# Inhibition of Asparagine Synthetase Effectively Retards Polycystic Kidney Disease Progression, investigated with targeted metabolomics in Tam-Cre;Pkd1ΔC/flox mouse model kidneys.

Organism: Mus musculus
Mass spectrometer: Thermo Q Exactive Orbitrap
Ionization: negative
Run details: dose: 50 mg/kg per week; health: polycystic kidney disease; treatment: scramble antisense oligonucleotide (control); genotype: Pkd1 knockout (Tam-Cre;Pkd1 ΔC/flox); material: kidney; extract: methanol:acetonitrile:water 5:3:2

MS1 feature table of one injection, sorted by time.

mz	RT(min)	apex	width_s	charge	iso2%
311.187	2.03	8.1e4	2	-	-
313.202	2.03	6.5e4	5	-	-
267.160	2.03	6.3e4	4	-	-
432.279	2.03	6.1e5	1	1	-
469.283	2.03	4.4e5	2	1	-
390.268	2.03	3.1e5	1	1	-
225.150	2.03	2.2e5	2	-	-
855.595	2.03	1.9e5	6	1	-
475.265	2.03	1.5e5	2	2	-
511.304	2.03	1.0e5	1	-	-
622.335	2.03	9.4e4	4	-	-
610.409	2.03	8.9e4	8	-	-
485.403	2.03	6.4e4	1	-	-
868.607	2.04	4.9e5	22	1	-
461.249	2.04	3.3e5	1	-	-
155.108	2.04	2.3e5	3	-	-
513.310	2.04	1.6e5	1	-	-
760.513	2.04	1.1e5	11	-	-
889.579	2.04	7.0e4	8	-	-
405.228	2.04	7.7e5	1	1	-
395.247	2.04	1.6e5	1	-	-
277.145	2.04	1.2e5	1	-	-
387.203	2.04	1.0e5	8	-	-
463.263	2.04	9.5e4	2	-	-
342.247	2.04	8.5e4	14	-	-
482.756	2.04	7.3e4	4	-	-
406.242	2.05	7.3e5	1	1	-
391.213	2.05	5.4e5	2	1	-
197.061	2.05	4.1e5	2	1	-
666.060	2.05	1.5e5	1	-	-
295.155	2.05	8.8e4	1	-	-
804.577	2.05	5.7e5	16	-	-
382.242	2.05	4.9e5	1	1	-
333.247	2.05	3.2e5	1	-	-
438.299	2.05	1.8e5	2	-	-
255.079	2.05	1.6e5	2	-	-
784.504	2.05	1.5e5	9	-	-
439.274	2.05	1.2e5	1	-	-
571.312	2.05	1.1e5	2	-	-
365.236	2.05	1.1e5	2	-	-
566.346	2.06	4.4e5	2	1	-
489.278	2.06	3.4e5	2	1	-
387.286	2.06	3.3e5	1	1	-
828.576	2.06	2.8e5	12	-	-
405.268	2.06	1.6e5	13	-	-
297.047	2.06	1.4e5	2	-	-
758.498	2.06	1.4e5	9	-	-
375.277	2.06	1.3e5	4	-	-
458.295	2.06	1.1e5	1	-	-
482.255	2.06	9.6e4	6	-	-
89.174	2.06	6.7e4	11	-	-
297.244	2.06	6.4e4	3	-	-
215.165	2.06	4.8e5	2	1	-
229.181	2.06	3.4e5	2	1	-
239.165	2.06	2.4e5	2	-	-
215.051	2.06	2.3e5	2	-	-
211.127	2.06	1.6e5	9	-	-
409.262	2.06	1.1e5	1	-	-
97.328	2.06	9.3e4	2	-	-
902.522	2.06	7.1e4	4	-	-
379.234	2.06	1.4e5	2	-	-
437.267	2.06	1.3e5	1	-	-
636.388	2.06	1.2e5	3	1	-
398.745	2.06	9.6e4	1	-	-
813.540	2.06	9.4e4	7	-	-
315.218	2.06	7.8e4	2	-	-
297.207	2.06	7.5e4	2	-	-
430.263	2.07	5.6e5	1	1	-
315.160	2.07	3.2e5	2	1	16
820.598	2.07	1.5e5	13	-	-
229.145	2.07	9.6e4	4	-	-
462.257	2.07	8.6e4	1	-	-
358.123	2.07	7.2e4	1	-	-
299.186	2.07	3.1e5	2	1	-
638.440	2.07	1.8e5	2	-	-
557.320	2.07	1.8e5	2	-	-
636.350	2.07	1.4e5	3	-	-
166.051	2.07	9.7e4	2	-	-
480.310	2.08	6.5e5	2	1	-
293.176	2.08	5.0e5	2	1	-
473.403	2.08	4.3e5	2	1	-
271.192	2.08	2.8e5	2	-	-
449.312	2.08	1.5e5	2	-	-
193.087	2.08	1.4e5	2	-	-
227.202	2.08	1.3e5	8	-	-
481.302	2.08	8.6e4	3	-	-
138.587	2.08	8.1e4	1	-	-
281.176	2.08	8.0e4	2	-	-
408.258	2.08	7.9e4	1	-	-
301.166	2.08	6.4e4	5	-	-
530.302	2.08	4.4e5	2	1	45
207.106	2.08	1.8e5	4	-	-
836.544	2.08	1.7e5	12	-	-
237.150	2.08	1.7e5	2	-	-
286.202	2.08	1.4e5	1	-	-
537.331	2.08	8.7e4	2	-	-
159.066	2.08	6.8e4	12	-	-
612.261	2.09	5.5e5	2	1	-
585.328	2.09	2.4e5	2	1	-
357.228	2.09	1.6e5	3	-	-
